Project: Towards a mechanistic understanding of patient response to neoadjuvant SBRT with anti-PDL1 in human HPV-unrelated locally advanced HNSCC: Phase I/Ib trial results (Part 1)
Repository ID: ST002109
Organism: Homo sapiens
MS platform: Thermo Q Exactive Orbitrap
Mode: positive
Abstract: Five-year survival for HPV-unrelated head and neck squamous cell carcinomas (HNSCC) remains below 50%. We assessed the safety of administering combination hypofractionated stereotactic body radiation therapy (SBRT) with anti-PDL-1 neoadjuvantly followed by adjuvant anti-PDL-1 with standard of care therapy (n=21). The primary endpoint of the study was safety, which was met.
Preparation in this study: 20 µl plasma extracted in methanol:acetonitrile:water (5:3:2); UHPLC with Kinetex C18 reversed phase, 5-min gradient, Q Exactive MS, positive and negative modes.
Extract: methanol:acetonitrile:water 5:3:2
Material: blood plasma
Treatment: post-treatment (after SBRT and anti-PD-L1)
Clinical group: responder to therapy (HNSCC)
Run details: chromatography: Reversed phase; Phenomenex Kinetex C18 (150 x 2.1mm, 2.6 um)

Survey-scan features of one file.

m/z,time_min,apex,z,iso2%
188.128,0.65,5.7e5,-,-
163.053,0.65,5.7e5,-,-
84.081,0.65,5.6e5,-,-
131.053,0.65,5.4e5,-,-
175.108,0.65,5.1e5,-,-
241.154,0.65,5.0e5,-,-
189.073,0.65,4.8e5,-,-
96.922,0.65,4.7e5,-,-
155.043,0.65,4.6e5,-,-
229.118,0.65,4.5e5,-,-
110.060,0.65,4.4e5,-,-
221.064,0.65,4.3e5,-,-
250.973,0.65,4.0e5,-,-
133.061,0.65,4.0e5,-,-
261.058,0.65,3.9e5,-,-
132.102,0.66,4.3e7,1,-
135.003,0.66,4.2e6,-,-
218.138,0.66,2.3e6,-,-
176.066,0.66,1.1e6,-,-
138.043,0.66,7.9e5,-,-
191.017,0.66,6.6e5,-,-
215.016,0.66,4.9e5,-,-
350.116,0.66,5.2e7,1,4
372.098,0.66,1.4e7,1,4
166.086,0.66,7.5e6,1,-
394.081,0.66,2.7e6,1,-
368.127,0.66,1.3e6,1,-
173.078,0.66,9.8e5,-,-
205.097,0.66,7.5e5,-,-
148.043,0.66,6.6e5,-,-
106.066,0.66,6.4e5,-,-
188.071,0.66,6.1e5,-,-
388.072,0.66,5.6e5,-,-
174.055,0.66,4.0e5,-,-
130.050,0.67,9.2e6,-,-
80.949,0.67,5.3e6,-,-
82.946,0.67,2.0e6,-,-
371.101,0.67,1.0e6,-,-
136.062,0.67,9.3e5,-,-
167.013,0.67,8.4e5,-,-
